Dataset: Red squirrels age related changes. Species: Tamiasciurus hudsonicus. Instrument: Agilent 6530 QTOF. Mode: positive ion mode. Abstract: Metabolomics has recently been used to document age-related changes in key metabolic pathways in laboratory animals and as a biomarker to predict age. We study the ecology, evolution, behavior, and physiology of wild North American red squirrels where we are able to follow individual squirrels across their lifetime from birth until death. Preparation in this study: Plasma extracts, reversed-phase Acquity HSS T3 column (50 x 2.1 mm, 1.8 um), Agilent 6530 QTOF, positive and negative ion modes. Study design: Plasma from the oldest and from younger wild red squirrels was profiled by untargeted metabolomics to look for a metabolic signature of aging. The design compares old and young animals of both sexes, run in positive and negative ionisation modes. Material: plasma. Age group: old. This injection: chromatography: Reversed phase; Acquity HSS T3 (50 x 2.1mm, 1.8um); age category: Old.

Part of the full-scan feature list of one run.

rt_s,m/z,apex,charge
1036,143.961,7.3e3,-
1036,276.200,2.8e3,-
1037,207.137,3.9e3,-
1037,185.153,3.1e3,-
1038,193.122,3.6e3,-
1038,193.124,3.6e3,-
1038,343.177,3.4e3,-
1040,143.963,7.6e3,-
1040,371.185,3.8e3,-
1040,349.203,3.3e3,-
1042,213.150,3.4e3,-
1043,168.983,3.0e3,-
1045,345.169,1.6e4,1
1046,126.978,9.8e3,-
1047,398.243,7.8e3,1
1047,376.261,2.7e3,1
1048,300.200,9.0e3,-
1048,311.187,1.7e4,1
1048,183.174,3.7e3,1
1048,383.171,2.7e3,-
1049,223.167,1.2e4,1
1049,230.248,7.0e3,1
1049,201.185,4.1e3,1
1050,273.104,3.4e3,-
1050,140.988,2.9e3,-
1051,143.961,7.6e3,-
1052,312.068,2.7e3,-
1052,158.055,1.4e4,2
1052,149.060,1.2e4,1
1052,234.590,5.8e3,-
1052,279.055,5.7e3,-
1052,217.084,5.3e3,1
1052,143.998,3.0e3,-
1052,326.045,2.7e3,-
1052,193.123,2.7e3,-
1053,137.542,3.3e3,-
1055,277.179,4.6e3,1
1056,290.269,1.0e4,1
1057,405.228,4.6e3,1
1057,274.275,3.4e3,1
1058,96.962,3.8e3,-
1058,390.286,1.5e4,1
1059,311.217,3.1e3,-
1061,409.164,2.9e3,-
1063,172.170,1.2e4,1
1063,237.149,3.2e3,-
1064,307.189,5.2e3,-
1064,251.163,5.0e3,-
1064,541.227,4.5e3,1
1065,249.183,5.2e3,1
1065,140.994,2.8e3,-
1068,287.127,3.8e3,-
1068,143.962,7.8e3,-
1070,344.280,7.8e3,1
1070,295.192,6.6e3,1
1070,279.101,2.7e3,-
1071,273.182,4.2e3,-
1071,143.996,3.1e3,-
1072,357.204,3.8e3,1
1073,230.248,8.2e3,1
1077,550.315,1.1e4,1
1077,143.961,7.5e3,-
1078,269.175,1.5e4,1
1079,251.165,1.3e4,1
1079,292.161,7.5e3,-
1079,221.152,3.9e3,-
1081,529.314,1.5e4,1
1081,435.288,4.2e3,1
1081,659.859,4.1e3,-
1082,824.822,1.2e4,2
1082,479.338,5.5e3,1
1082,828.315,4.9e3,2
1082,820.831,1.6e4,2
1082,824.573,1.2e4,2
1082,820.332,7.9e3,-
1082,824.323,6.6e3,-
1082,828.565,6.6e3,2
1082,409.259,5.3e3,1
1082,660.257,3.2e3,-
1083,820.580,1.5e4,2
1083,519.330,8.5e3,1
1083,660.056,3.2e3,-
1084,356.279,5.6e3,-
1084,209.153,2.8e3,-
1085,550.314,1.1e4,1
1086,761.316,2.8e3,-
1086,280.190,3.4e3,-
1087,231.136,4.4e3,-
1088,344.279,3.1e3,1
1088,267.159,6.0e3,1
1088,566.354,3.7e3,1
1089,111.117,2.9e3,-
1089,129.128,2.7e3,-
1090,309.204,1.5e4,1
1090,269.211,3.9e3,-
1091,552.331,4.9e3,1
1094,140.994,3.1e3,-
1096,225.147,6.4e3,-
1096,182.985,1.1e4,-
1096,275.164,2.8e3,1
